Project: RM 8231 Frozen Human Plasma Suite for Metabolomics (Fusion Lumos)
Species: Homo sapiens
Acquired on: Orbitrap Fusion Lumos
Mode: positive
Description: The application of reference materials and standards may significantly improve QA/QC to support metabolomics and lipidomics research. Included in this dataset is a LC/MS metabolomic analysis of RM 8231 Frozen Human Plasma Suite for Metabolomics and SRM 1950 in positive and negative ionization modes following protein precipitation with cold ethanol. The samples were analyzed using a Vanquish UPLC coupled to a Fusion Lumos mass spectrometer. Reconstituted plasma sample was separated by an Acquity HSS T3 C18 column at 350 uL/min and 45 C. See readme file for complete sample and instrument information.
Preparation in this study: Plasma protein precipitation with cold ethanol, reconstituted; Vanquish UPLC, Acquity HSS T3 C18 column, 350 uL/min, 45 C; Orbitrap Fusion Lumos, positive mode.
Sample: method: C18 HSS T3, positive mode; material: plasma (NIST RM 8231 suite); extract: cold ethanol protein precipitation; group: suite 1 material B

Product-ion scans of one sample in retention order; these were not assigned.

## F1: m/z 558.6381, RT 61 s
moz = [164.0287, 191.0396, 192.0425, 200.0399, 214.0056, 332.0794, 359.0902, 382.0563, 391.0564];
abundance = [56, 1000, 62, 263, 81, 47, 85, 167, 129];

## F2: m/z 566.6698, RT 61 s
moz = [104.1062, 164.0283, 191.0393, 192.0423, 200.0397, 207.0131, 214.0052, 221.0174, 280.0908, 281.0938, 359.0893, 382.0565, 398.0293];
abundance = [169, 43, 1000, 65, 111, 219, 53, 243, 450, 46, 42, 107, 117];

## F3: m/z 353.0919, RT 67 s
moz = [62.9814, 104.0076, 116.9916, 158.0181, 171.0497, 175.0208, 191.0395, 215.0394, 233.0499];
abundance = [113, 51, 128, 104, 59, 68, 168, 101, 1000];

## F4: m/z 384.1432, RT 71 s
moz = [70.0644, 172.0269, 190.0375, 208.0482, 269.0795, 287.0899, 305.1007];
abundance = [80, 135, 166, 53, 370, 1000, 67];

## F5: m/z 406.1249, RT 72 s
moz = [80.9471, 160.0336, 203.0519, 244.0786, 264.0188, 276.0110, 291.0615, 305.0853, 309.0719, 348.0342, 349.0193, 406.1304];
abundance = [68, 227, 99, 67, 42, 89, 476, 69, 1000, 52, 79, 779];

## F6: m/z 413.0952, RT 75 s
moz = [80.9472, 203.0219, 221.0320, 239.0424, 249.0266, 267.0372];
abundance = [75, 112, 696, 408, 1000, 452];

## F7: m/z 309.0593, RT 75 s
moz = [80.9474, 84.9592, 98.9747, 116.9854, 130.0490, 155.0009, 166.0833, 173.0112, 203.0219, 221.0321, 239.0425, 249.0268, 267.0374];
abundance = [121, 91, 186, 61, 66, 72, 120, 52, 176, 1000, 779, 691, 295];

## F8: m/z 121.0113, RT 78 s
moz = [56.9643, 61.0391, 65.0380, 84.9589, 102.9694];
abundance = [529, 902, 154, 1000, 124];

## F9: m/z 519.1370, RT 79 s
moz = [73.0461, 91.0564, 149.0435, 167.0542, 223.0618, 225.0421, 239.0932, 281.0503, 283.0290, 299.0602, 344.9747, 359.0272, 415.0346];
abundance = [192, 222, 183, 407, 43, 61, 101, 112, 65, 1000, 205, 85, 95];

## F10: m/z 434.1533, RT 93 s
moz = [98.9836, 118.0863, 162.0491, 334.9922, 434.1533];
abundance = [111, 43, 1000, 41, 132];

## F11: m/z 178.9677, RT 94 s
moz = [56.9643, 84.9589, 102.9694, 120.9799];
abundance = [177, 1000, 196, 95];

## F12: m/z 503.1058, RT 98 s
moz = [73.0463, 91.0568, 149.0441, 167.0547, 239.0938, 281.0502, 283.0294, 299.0604, 344.9749, 359.0269, 415.0350];
abundance = [281, 314, 347, 647, 172, 109, 77, 1000, 317, 146, 158];

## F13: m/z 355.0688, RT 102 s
moz = [72.0802, 73.0462, 74.0457, 74.0497, 91.0566, 92.0562, 268.9773, 269.9777, 285.0084, 286.0091, 304.0188];
abundance = [75, 742, 111, 66, 1000, 134, 96, 128, 250, 658, 42];

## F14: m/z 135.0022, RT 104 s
moz = [56.9643, 79.0535, 84.9589, 102.9694];
abundance = [412, 60, 1000, 133];

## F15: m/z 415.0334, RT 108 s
moz = [73.0460, 91.0564, 313.2028, 326.9659, 344.9748, 345.0237, 415.0353];
abundance = [716, 936, 81, 59, 1000, 40, 251];

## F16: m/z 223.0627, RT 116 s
moz = [55.0537, 56.9643, 67.0535, 73.0460, 81.0691, 84.9589, 91.0564, 95.0845, 98.9744, 191.0002, 207.0320, 209.0103, 223.0630];
abundance = [43, 52, 47, 207, 61, 60, 174, 46, 48, 71, 137, 1000, 112];

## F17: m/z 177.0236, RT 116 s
moz = [56.9643, 68.9815, 74.9747, 80.0487, 84.9589, 86.9919, 98.9745, 100.9902, 103.0231, 105.0024, 112.9901, 116.9850, 119.0007, 131.0006, 131.0180, 149.0112, 149.0280, 167.0216];
abundance = [1000, 49, 51, 47, 286, 71, 150, 82, 41, 69, 83, 62, 42, 284, 258, 481, 65, 112];

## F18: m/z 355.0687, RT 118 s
moz = [72.0800, 73.0461, 74.0457, 74.0498, 91.0566, 92.0563, 268.9788, 269.9775, 285.0086, 286.0089];
abundance = [73, 752, 112, 61, 1000, 158, 55, 132, 256, 644];

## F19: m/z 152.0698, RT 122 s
moz = [55.9338, 56.0490, 56.9643, 63.0059, 65.0381, 68.0490, 79.0535, 80.0487, 82.0644, 89.0213, 92.0490, 93.0565, 94.0645, 95.0595, 96.0436, 96.0799, 101.9493, 106.0478, 106.0642, 107.0483, 108.0436, 109.0512, 110.0591, 124.0386, 124.0747, 134.0589, 135.0436, 152.0699];
abundance = [154, 811, 105, 609, 106, 112, 625, 282, 177, 114, 110, 105, 135, 113, 178, 266, 139, 162, 504, 491, 105, 141, 1000, 95, 351, 290, 124, 666];

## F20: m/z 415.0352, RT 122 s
moz = [73.0460, 91.0564, 313.2036, 326.9651, 344.9747, 415.0350];
abundance = [620, 920, 75, 77, 1000, 264];

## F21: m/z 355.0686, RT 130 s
moz = [72.0803, 73.0462, 74.0457, 74.0498, 91.0566, 92.0562, 269.9777, 285.0079, 286.0089, 311.2930];
abundance = [69, 669, 115, 64, 1000, 130, 120, 242, 669, 40];

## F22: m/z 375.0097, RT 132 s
moz = [169.0350, 218.0077, 235.0343, 243.0031, 261.0134, 275.0290, 325.0193, 350.0145, 368.0251];
abundance = [60, 82, 74, 147, 1000, 48, 65, 244, 80];

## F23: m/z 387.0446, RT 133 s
moz = [74.0533, 79.9777, 91.0566, 95.0846, 98.9743, 116.9852, 125.9208, 169.0340, 224.9931, 242.0067, 243.0025, 254.9802, 261.0127, 267.0026, 285.0124, 303.0226, 362.2300];
abundance = [55, 64, 105, 64, 205, 95, 57, 97, 110, 75, 458, 132, 365, 185, 1000, 185, 80];

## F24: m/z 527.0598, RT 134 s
moz = [191.0160, 227.0247, 245.0351, 252.0198, 270.0302, 316.0259, 334.0364, 352.0470, 359.0321, 377.0422];
abundance = [58, 59, 150, 85, 41, 76, 446, 171, 422, 1000];

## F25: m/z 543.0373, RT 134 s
moz = [169.0344, 172.8662, 199.0122, 206.9828, 224.9926, 225.9950, 243.0024, 244.0045, 261.0135, 262.0157, 307.0089, 308.0119, 322.0181, 325.0179, 326.0226, 332.0038, 333.0066, 350.0146, 350.9712, 351.0164, 368.0248, 369.0272, 375.0096, 376.0115, 376.9946, 393.0203, 393.9699, 394.0222];
abundance = [210, 45, 78, 63, 198, 99, 780, 316, 479, 253, 102, 118, 58, 59, 100, 266, 348, 546, 79, 694, 137, 138, 455, 1000, 73, 439, 89, 995];

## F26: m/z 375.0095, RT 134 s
moz = [126.0290, 169.0345, 201.0459, 209.0158, 227.0250, 243.0027, 244.0051, 245.0036, 245.0356, 252.0201, 261.0134, 262.0157, 263.0135, 265.0516, 270.0309, 306.0421, 307.0255, 309.0417, 316.0266, 325.0362, 334.0369, 352.0475, 359.0324, 360.0159];
abundance = [66, 66, 87, 47, 382, 124, 81, 173, 1000, 295, 104, 57, 154, 79, 181, 71, 58, 105, 130, 44, 936, 294, 475, 87];

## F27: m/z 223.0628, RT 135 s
moz = [56.9645, 74.9749, 83.9752, 128.9965, 156.0073, 174.0179, 181.9864, 199.9972, 206.9822, 209.0106, 211.0089, 217.0236, 218.0074];
abundance = [1000, 96, 149, 86, 181, 124, 136, 115, 66, 175, 50, 47, 214];

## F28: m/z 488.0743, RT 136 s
moz = [227.0248, 245.0352, 252.0200, 292.0514, 309.0408, 310.0618, 316.0274, 334.0367, 338.0563, 352.0475, 356.0676, 359.0324, 377.0424];
abundance = [52, 151, 105, 439, 41, 252, 68, 478, 139, 179, 114, 392, 1000];

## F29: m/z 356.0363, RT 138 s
moz = [72.0803, 73.0461, 74.0456, 74.0497, 91.0566, 92.0560, 169.0344, 188.0219, 206.0326, 268.9788, 269.9773, 285.0082, 286.0086];
abundance = [67, 621, 110, 86, 1000, 110, 99, 100, 47, 50, 138, 243, 638];

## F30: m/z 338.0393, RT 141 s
moz = [81.0689, 116.0012, 169.0345, 170.0115, 170.0378, 188.0219, 206.0326, 261.0112, 274.8448, 310.0591, 324.7986];
abundance = [43, 43, 372, 102, 292, 1000, 522, 77, 46, 41, 41];

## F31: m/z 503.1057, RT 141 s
moz = [57.8971, 73.0462, 74.0458, 91.0566, 149.0439, 150.0443, 167.0544, 168.0550, 225.0403, 239.0936, 240.0952, 281.0509, 282.0521, 284.0279, 299.0603, 300.0610, 344.9750, 345.9752, 359.0291, 360.0277, 375.0091, 393.0223, 416.0357];
abundance = [42, 414, 72, 480, 422, 151, 892, 370, 43, 139, 108, 117, 91, 51, 816, 1000, 195, 319, 71, 146, 52, 66, 184];

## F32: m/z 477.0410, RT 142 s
moz = [206.9835, 224.9923, 243.0023, 261.0130, 283.0334, 301.0443, 308.9861, 325.0206, 327.1815, 332.0042, 350.0143, 375.0096, 393.0198];
abundance = [50, 200, 1000, 727, 220, 143, 64, 49, 46, 152, 344, 307, 332];

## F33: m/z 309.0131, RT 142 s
moz = [56.9643, 156.0073, 158.9957, 169.0348, 177.0061, 181.9865, 206.9822, 224.9921, 233.9971, 243.0024, 245.0356, 261.0130, 295.0137];
abundance = [60, 42, 52, 52, 64, 40, 64, 192, 63, 973, 58, 1000, 44];

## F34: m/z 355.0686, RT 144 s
moz = [61.0099, 72.0800, 73.0461, 74.0456, 74.0497, 91.0565, 92.0561, 268.9785, 269.9772, 285.0083, 286.0086];
abundance = [45, 85, 654, 124, 71, 1000, 143, 52, 136, 257, 735];

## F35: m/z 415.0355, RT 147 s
moz = [73.0460, 91.0564, 313.2037, 326.9651, 344.9746, 415.0345];
abundance = [696, 910, 80, 73, 1000, 225];

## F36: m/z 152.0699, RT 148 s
moz = [55.0539, 55.9339, 56.0490, 56.9643, 63.0059, 65.0381, 67.0538, 68.0489, 79.0535, 80.0488, 82.0644, 92.0489, 94.0646, 95.0595, 96.0185, 96.0437, 96.0800, 101.9491, 106.0036, 106.0643, 107.0483, 108.0434, 109.0514, 110.0592, 124.0381, 124.0748, 134.0592, 152.0701];
abundance = [142, 183, 489, 215, 334, 176, 114, 154, 385, 357, 225, 107, 147, 159, 282, 241, 275, 188, 120, 505, 238, 200, 126, 1000, 107, 403, 369, 711];

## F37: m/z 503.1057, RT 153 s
moz = [73.0462, 91.0566, 93.9403, 149.0438, 150.0446, 167.0543, 168.0549, 221.0842, 239.0934, 240.0945, 281.0505, 282.0517, 283.0341, 299.0604, 300.0609, 344.9746, 345.9754, 359.0254, 360.0256, 416.0344];
abundance = [397, 352, 52, 468, 159, 861, 308, 52, 173, 121, 108, 112, 49, 849, 1000, 244, 352, 51, 201, 223];

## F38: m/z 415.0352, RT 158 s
moz = [73.0460, 91.0564, 313.2032, 326.9671, 344.9748, 415.0351];
abundance = [646, 888, 59, 61, 1000, 237];

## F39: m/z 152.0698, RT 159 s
moz = [55.0175, 55.0539, 55.9340, 56.0490, 56.9644, 63.0059, 65.0382, 67.0537, 68.0490, 69.0693, 79.0535, 80.0488, 82.0646, 92.0487, 95.0485, 95.0597, 96.0435, 96.0801, 101.9491, 106.0644, 107.0482, 108.0440, 110.0592, 111.0432, 119.9599, 124.0747, 134.0590, 152.0703];
abundance = [95, 152, 164, 286, 200, 211, 117, 94, 128, 110, 277, 251, 160, 117, 98, 105, 203, 240, 233, 432, 172, 133, 1000, 134, 104, 288, 323, 563];

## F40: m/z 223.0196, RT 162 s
moz = [55.0538, 56.9643, 67.0537, 69.0695, 73.0461, 74.0052, 76.0209, 81.0692, 84.9589, 91.0565, 104.9996, 122.0261, 191.0001, 192.9637, 207.0320, 209.0105];
abundance = [41, 80, 41, 41, 219, 181, 92, 61, 54, 209, 58, 560, 50, 45, 182, 1000];

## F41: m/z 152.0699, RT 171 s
moz = [55.9339, 56.0490, 56.9643, 63.0060, 65.0380, 67.0537, 68.0490, 79.0535, 80.0487, 82.0646, 92.0486, 93.0564, 94.0645, 95.0484, 95.0598, 96.0436, 96.0800, 101.9490, 106.0033, 106.0642, 107.0483, 108.0438, 110.0591, 111.0434, 119.9598, 124.0747, 134.0589, 152.0704];
abundance = [285, 245, 104, 112, 145, 107, 114, 250, 253, 117, 127, 111, 97, 99, 116, 199, 313, 237, 114, 385, 239, 105, 1000, 115, 91, 437, 415, 542];

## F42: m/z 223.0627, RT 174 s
moz = [55.0539, 56.9644, 67.0539, 73.0462, 81.0693, 84.9591, 91.0566, 93.0692, 95.0853, 191.0007, 192.9633, 207.0325, 209.0107, 223.0627];
abundance = [44, 67, 43, 206, 57, 79, 226, 47, 43, 71, 49, 160, 1000, 138];

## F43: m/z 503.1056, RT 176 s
moz = [73.0464, 91.0568, 149.0441, 167.0546, 239.0938, 281.0503, 283.0290, 299.0602, 344.9749, 359.0268, 415.0346];
abundance = [236, 282, 317, 640, 178, 107, 65, 1000, 312, 124, 137];

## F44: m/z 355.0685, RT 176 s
moz = [72.0801, 73.0462, 74.0457, 74.0496, 91.0566, 92.0561, 267.9987, 268.9785, 269.9771, 285.0081, 286.0089];
abundance = [83, 746, 104, 62, 1000, 162, 56, 56, 138, 256, 652];

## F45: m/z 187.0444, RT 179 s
moz = [56.9643, 69.0329, 100.9902, 101.0076, 119.0180, 137.0285, 145.0336, 163.0442];
abundance = [225, 42, 56, 271, 1000, 266, 139, 52];

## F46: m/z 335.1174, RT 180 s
moz = [101.0076, 119.0180, 137.0285, 145.0336, 161.0286, 163.0439, 179.0387, 187.0440, 189.0592, 205.0546, 207.0701, 249.0801];
abundance = [149, 403, 99, 190, 50, 69, 49, 734, 43, 1000, 56, 43];

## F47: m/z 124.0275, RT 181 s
moz = [78.0413, 95.0484, 96.0517, 106.0472];
abundance = [141, 189, 1000, 175];

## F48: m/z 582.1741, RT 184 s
moz = [194.0480, 195.0505, 212.0589, 220.0280, 238.0376, 239.0405, 256.0479, 257.0514, 276.0434, 384.0937, 401.1003, 402.1034];
abundance = [310, 140, 98, 90, 653, 372, 531, 286, 63, 69, 493, 1000];

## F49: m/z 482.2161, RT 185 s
moz = [194.0480, 212.0588, 220.0273, 227.0685, 238.0374, 244.2275, 256.0479, 302.0165, 320.0312, 351.1213, 352.1089, 369.1326, 389.8230];
abundance = [248, 113, 63, 47, 548, 46, 488, 86, 65, 1000, 55, 58, 51];

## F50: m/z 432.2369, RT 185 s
moz = [73.0462, 89.9809, 91.0566, 98.9835, 122.0755, 167.0540, 169.0512, 188.0587, 189.0417, 202.9770, 206.0690, 224.0792, 301.1438, 319.1527, 337.1630, 345.9780, 360.0316, 361.0237, 362.0248];
abundance = [220, 55, 393, 284, 45, 78, 51, 76, 109, 53, 336, 307, 236, 1000, 118, 82, 67, 66, 173];

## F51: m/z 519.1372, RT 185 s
moz = [73.0464, 91.0568, 149.0442, 167.0547, 223.0627, 225.0415, 239.0934, 281.0505, 283.0294, 299.0605, 344.9747, 359.0269, 415.0357];
abundance = [186, 229, 193, 462, 47, 65, 85, 114, 59, 1000, 232, 73, 100];
